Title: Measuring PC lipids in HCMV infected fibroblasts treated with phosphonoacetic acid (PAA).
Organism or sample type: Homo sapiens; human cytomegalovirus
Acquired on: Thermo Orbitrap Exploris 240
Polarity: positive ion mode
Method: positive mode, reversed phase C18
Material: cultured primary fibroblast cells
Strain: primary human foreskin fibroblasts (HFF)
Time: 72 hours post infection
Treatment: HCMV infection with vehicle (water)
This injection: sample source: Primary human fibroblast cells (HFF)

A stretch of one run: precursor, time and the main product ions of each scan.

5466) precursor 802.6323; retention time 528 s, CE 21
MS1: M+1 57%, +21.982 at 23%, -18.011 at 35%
95.0856 | 2; 184.0733 | 34; 185.0769 | 3; 413.2661 | 13; 661.6125 | 100; 662.6165 | 6; 802.6268 | 52

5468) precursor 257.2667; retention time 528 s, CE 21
69.9565 | 1; 81.0295 | 1; 111.0342 | 1; 189.1763 | 1; 195.0130 | 2; 196.0056 | 1; 236.2869 | 1; 257.2669 | 100

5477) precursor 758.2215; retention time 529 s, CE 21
80.8910 | 2; 83.9806 | 2; 88.1122 | 3; 149.0442 | 7; 167.0552 | 3; 184.0733 | 100; 221.0837 | 8; 225.0421 | 4; 239.0948 | 7; 272.3421 | 2; 281.0508 | 11; 299.0616 | 23; 341.0173 | 5; 355.0695 | 12; 359.0279 | 13; 362.2447 | 2; 367.3203 | 5; 415.0367 | 12; 429.0898 | 11; 489.3626 | 3; 503.1050 | 9; 622.2664 | 3; 758.2220 | 77

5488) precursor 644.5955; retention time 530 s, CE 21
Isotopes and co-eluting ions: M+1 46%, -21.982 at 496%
644.5942 | 100

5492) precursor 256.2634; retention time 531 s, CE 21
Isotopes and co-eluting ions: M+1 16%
194.0092 | 4; 256.2632 | 100

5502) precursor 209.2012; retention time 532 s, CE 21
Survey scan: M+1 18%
149.0233 | 5; 167.0337 | 1; 209.2011 | 100

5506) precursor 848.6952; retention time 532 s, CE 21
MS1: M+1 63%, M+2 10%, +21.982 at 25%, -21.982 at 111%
184.0733 | 4; 186.1855 | 1; 663.6218 | 1; 789.5746 | 2; 848.6959 | 100

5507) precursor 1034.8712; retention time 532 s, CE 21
128.8280 | 2; 203.0853 | 9; 404.7199 | 2; 413.2669 | 16; 517.5377 | 2; 644.5946 | 100; 645.5974 | 5; 779.6196 | 4; 815.8235 | 2; 838.6893 | 3; 998.4049 | 2; 1034.8723 | 6

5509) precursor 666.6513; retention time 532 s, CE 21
74.0966 | 3; 96.9095 | 2; 102.1277 | 100; 108.1302 | 2; 135.0179 | 2; 203.0857 | 12; 214.1152 | 3; 264.2683 | 15; 265.7366 | 2; 299.3060 | 4; 309.3268 | 4; 497.2700 | 4; 498.2762 | 6; 551.5039 | 3; 553.3346 | 4; 554.3373 | 5; 565.5648 | 18; 593.5980 | 7; 594.6774 | 3; 604.6019 | 15; 610.4010 | 5; 622.6119 | 7

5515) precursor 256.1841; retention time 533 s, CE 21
125.1072 | 1; 194.0091 | 6; 256.1840 | 100

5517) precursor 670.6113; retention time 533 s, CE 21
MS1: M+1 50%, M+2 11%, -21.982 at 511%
670.6099 | 100

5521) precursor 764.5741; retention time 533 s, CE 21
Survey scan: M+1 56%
102.1277 | 100; 764.5740 | 40

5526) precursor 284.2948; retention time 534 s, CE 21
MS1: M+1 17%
284.0555 | 1; 284.2946 | 100

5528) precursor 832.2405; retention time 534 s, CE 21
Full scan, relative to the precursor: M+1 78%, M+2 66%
149.0448 | 6; 164.0079 | 3; 168.1748 | 3; 170.1538 | 2; 184.0732 | 21; 185.0770 | 2; 221.0844 | 13; 225.0428 | 5; 239.0949 | 8; 279.7293 | 2; 281.0514 | 10; 285.0090 | 2; 299.0616 | 20; 305.0540 | 2; 341.0181 | 5; 355.0416 | 4; 355.0698 | 64; 356.0703 | 2; 359.0281 | 8; 415.0362 | 8; 429.0884 | 8; 636.6522 | 2; 690.6382 | 7; 729.0018 | 3; 745.4725 | 2; 789.5765 | 7; 804.4093 | 2; 832.2394 | 100

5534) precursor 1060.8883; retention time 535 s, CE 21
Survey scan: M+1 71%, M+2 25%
203.0858 | 2; 413.2664 | 9; 670.6101 | 100; 671.6133 | 7

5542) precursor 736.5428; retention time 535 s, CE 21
88.1120 | 100; 89.1153 | 8; 102.1278 | 2; 184.0732 | 2; 264.2685 | 14; 265.2717 | 3; 495.2676 | 2; 551.3270 | 7; 607.3890 | 11; 630.6172 | 10; 631.6208 | 16; 648.6274 | 5; 649.6326 | 7; 663.4537 | 12; 736.5421 | 84

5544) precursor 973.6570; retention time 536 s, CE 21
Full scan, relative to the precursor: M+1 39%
654.6155 | 51; 655.6193 | 2; 778.6080 | 72; 779.6114 | 8; 837.6818 | 100; 838.6866 | 10; 973.6570 | 85

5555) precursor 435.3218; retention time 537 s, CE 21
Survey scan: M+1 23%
63.8891 | 98; 355.3953 | 97; 391.9567 | 100; 412.2829 | 87

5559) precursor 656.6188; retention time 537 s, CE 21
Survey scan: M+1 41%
156.1540 | 71; 239.8845 | 65; 264.2696 | 100; 265.2766 | 62

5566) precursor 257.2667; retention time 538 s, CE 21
88.8644 | 1; 195.0121 | 2; 196.0054 | 1; 257.2669 | 100

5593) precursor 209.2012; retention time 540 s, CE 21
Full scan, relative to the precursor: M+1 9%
149.0233 | 4; 209.2011 | 100

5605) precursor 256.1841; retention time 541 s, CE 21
88.0757 | 1; 125.1069 | 1; 194.0092 | 6; 256.1840 | 100

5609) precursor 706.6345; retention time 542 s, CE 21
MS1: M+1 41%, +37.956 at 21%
99.9150 | 7; 102.1280 | 11; 184.0733 | 100; 265.1293 | 8; 435.8323 | 8; 445.4666 | 9; 624.7359 | 10

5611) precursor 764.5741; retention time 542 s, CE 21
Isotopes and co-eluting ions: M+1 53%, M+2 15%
102.1277 | 100; 764.5740 | 39

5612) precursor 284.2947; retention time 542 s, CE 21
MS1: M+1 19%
88.0757 | 1; 284.2946 | 100

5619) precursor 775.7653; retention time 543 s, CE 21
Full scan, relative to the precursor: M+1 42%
102.1278 | 34; 119.9655 | 4; 134.1364 | 5; 152.8394 | 4; 153.9745 | 4; 184.0733 | 100; 185.0768 | 13; 203.0850 | 20; 226.8450 | 5; 249.9375 | 4; 260.0603 | 4; 262.2526 | 9; 656.6320 | 25; 674.6431 | 19

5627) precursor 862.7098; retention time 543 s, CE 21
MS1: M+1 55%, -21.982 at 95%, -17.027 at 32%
200.2008 | 1; 862.7102 | 100

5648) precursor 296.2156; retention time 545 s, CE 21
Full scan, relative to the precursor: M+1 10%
125.1073 | 22; 207.1855 | 44; 296.2155 | 100

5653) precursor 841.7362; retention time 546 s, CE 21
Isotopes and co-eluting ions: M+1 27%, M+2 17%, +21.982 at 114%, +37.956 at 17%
184.0732 | 100; 252.2689 | 3; 264.2686 | 31; 265.2719 | 18; 282.2794 | 4; 643.6575 | 6; 657.5828 | 2; 660.6673 | 4; 661.6686 | 25; 679.6777 | 2; 823.7217 | 45

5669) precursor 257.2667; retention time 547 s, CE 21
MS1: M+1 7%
169.9797 | 1; 195.0125 | 3; 257.2669 | 100

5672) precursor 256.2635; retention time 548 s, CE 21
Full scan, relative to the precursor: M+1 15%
194.0093 | 4; 256.2633 | 100

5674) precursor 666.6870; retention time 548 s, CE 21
102.1277 | 100; 130.1054 | 4; 185.9010 | 3; 291.2681 | 8; 294.1473 | 3; 299.3068 | 5; 302.0799 | 4; 327.3365 | 6; 339.2899 | 15; 341.3050 | 50; 365.3050 | 53; 367.3207 | 14; 497.2741 | 7; 498.2768 | 4; 554.3391 | 7; 565.5671 | 22; 587.4408 | 4; 610.4025 | 4; 631.5649 | 63; 632.5717 | 5; 649.5785 | 7; 666.6871 | 28

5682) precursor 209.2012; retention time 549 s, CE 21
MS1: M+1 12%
127.1229 | 1; 149.0232 | 5; 167.0338 | 1; 209.2010 | 100

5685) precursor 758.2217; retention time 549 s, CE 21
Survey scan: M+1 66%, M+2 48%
86.0961 | 3; 91.9529 | 3; 149.0448 | 6; 184.0734 | 65; 221.0842 | 9; 281.0505 | 14; 299.0614 | 25; 315.0964 | 3; 341.0178 | 6; 355.0701 | 10; 359.0289 | 12; 415.0367 | 13; 429.0890 | 14; 429.9466 | 3; 489.8334 | 2; 503.1064 | 12; 602.1644 | 3; 758.2213 | 100

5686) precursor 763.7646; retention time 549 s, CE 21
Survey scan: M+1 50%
102.1277 | 100; 184.0733 | 3

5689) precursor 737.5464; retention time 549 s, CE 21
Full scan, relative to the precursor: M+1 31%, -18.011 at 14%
88.1121 | 14; 349.1087 | 3; 552.3307 | 6; 608.3932 | 10; 664.4548 | 13; 737.5446 | 100

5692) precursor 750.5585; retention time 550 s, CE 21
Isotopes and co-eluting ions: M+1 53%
88.1120 | 100; 102.1276 | 4; 663.4532 | 2; 750.5582 | 55

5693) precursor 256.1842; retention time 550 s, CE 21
88.0757 | 1; 102.0914 | 1; 125.1072 | 1; 194.0092 | 6; 256.1841 | 100

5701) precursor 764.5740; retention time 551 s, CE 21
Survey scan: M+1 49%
102.1276 | 100; 764.5737 | 41

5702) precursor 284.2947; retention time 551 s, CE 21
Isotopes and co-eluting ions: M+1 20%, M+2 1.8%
284.0565 | 1; 284.2946 | 100

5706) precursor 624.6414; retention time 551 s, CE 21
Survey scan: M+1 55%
88.1121 | 100; 158.9641 | 5; 164.9846 | 5; 221.0849 | 7; 225.0423 | 9; 228.7656 | 5; 238.8446 | 5; 269.7649 | 5; 282.2792 | 8; 299.3056 | 8; 513.2546 | 12; 537.5341 | 8; 565.5166 | 8; 565.5657 | 35; 569.3173 | 6; 624.6340 | 66

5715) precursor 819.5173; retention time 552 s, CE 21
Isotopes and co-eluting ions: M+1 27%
119.8675 | 8; 121.9798 | 8; 156.1749 | 20; 184.0733 | 100; 185.0769 | 25; 186.0775 | 14; 202.0887 | 14; 245.7999 | 8; 258.8136 | 8; 420.1168 | 8; 530.3547 | 10; 634.5831 | 15; 670.5153 | 8

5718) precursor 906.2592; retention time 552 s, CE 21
149.0448 | 5; 184.0732 | 8; 190.0445 | 2; 221.0849 | 10; 225.0426 | 6; 239.0949 | 8; 248.1515 | 2; 261.9214 | 2; 281.0508 | 8; 295.1041 | 3; 299.0614 | 13; 341.0178 | 10; 355.0702 | 32; 359.0284 | 14; 415.0371 | 5; 429.0884 | 24; 906.2587 | 100

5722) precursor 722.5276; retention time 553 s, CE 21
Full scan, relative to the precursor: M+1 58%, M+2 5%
95.9247 | 1; 102.0755 | 1; 102.1279 | 5; 203.2391 | 1; 332.2898 | 2; 495.2654 | 11; 524.6013 | 2; 551.3286 | 22; 551.3810 | 2; 585.0284 | 2; 607.3904 | 27; 625.5281 | 1; 643.3535 | 2; 663.4523 | 32; 664.4568 | 2; 722.5266 | 100

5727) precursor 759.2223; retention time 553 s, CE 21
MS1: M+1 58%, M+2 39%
91.8832 | 3; 102.1278 | 5; 139.0172 | 3; 149.0449 | 4; 184.0733 | 100; 221.0846 | 3; 230.1330 | 3; 234.1536 | 3; 281.0515 | 5; 282.0508 | 4; 299.0612 | 15; 300.0629 | 6; 328.8564 | 3; 341.0182 | 4; 355.0695 | 5; 356.0697 | 4; 359.0289 | 7; 360.0287 | 6; 390.2650 | 3; 415.0359 | 5; 416.0367 | 9; 429.0903 | 5; 430.0898 | 5; 504.1107 | 6; 519.3065 | 3; 589.9609 | 3; 617.6231 | 5; 759.2224 | 76

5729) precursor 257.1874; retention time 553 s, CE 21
86.8853 | 1; 195.0122 | 2; 196.0050 | 1; 203.0857 | 7; 238.2919 | 1; 257.1874 | 100

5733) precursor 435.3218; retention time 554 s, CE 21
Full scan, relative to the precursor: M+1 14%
131.0397 | 28; 188.9204 | 25; 197.7852 | 24; 243.8724 | 25; 253.1752 | 26; 253.8285 | 28; 372.8836 | 27; 435.3239 | 100

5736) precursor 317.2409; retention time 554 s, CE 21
93.1047 | 11; 102.1276 | 100; 122.9693 | 11; 248.1230 | 10

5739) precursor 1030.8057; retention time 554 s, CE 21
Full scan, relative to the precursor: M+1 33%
141.9430 | 17; 161.0169 | 15; 339.2901 | 28; 577.5184 | 100; 603.5412 | 19; 894.6824 | 22

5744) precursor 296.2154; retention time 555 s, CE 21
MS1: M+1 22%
125.1073 | 22; 157.0795 | 1; 207.1855 | 47; 296.2154 | 100

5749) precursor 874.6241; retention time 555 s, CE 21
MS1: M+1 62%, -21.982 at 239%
125.0569 | 1; 129.8601 | 1; 167.9795 | 2; 177.9231 | 1; 184.0731 | 2; 185.9903 | 1; 413.1417 | 1; 413.3360 | 1; 441.2372 | 1; 506.2617 | 2; 527.3445 | 1; 619.7454 | 1; 669.6134 | 1; 689.6433 | 15; 690.6439 | 1; 691.6011 | 1; 815.5870 | 2; 831.5859 | 1; 874.6268 | 100
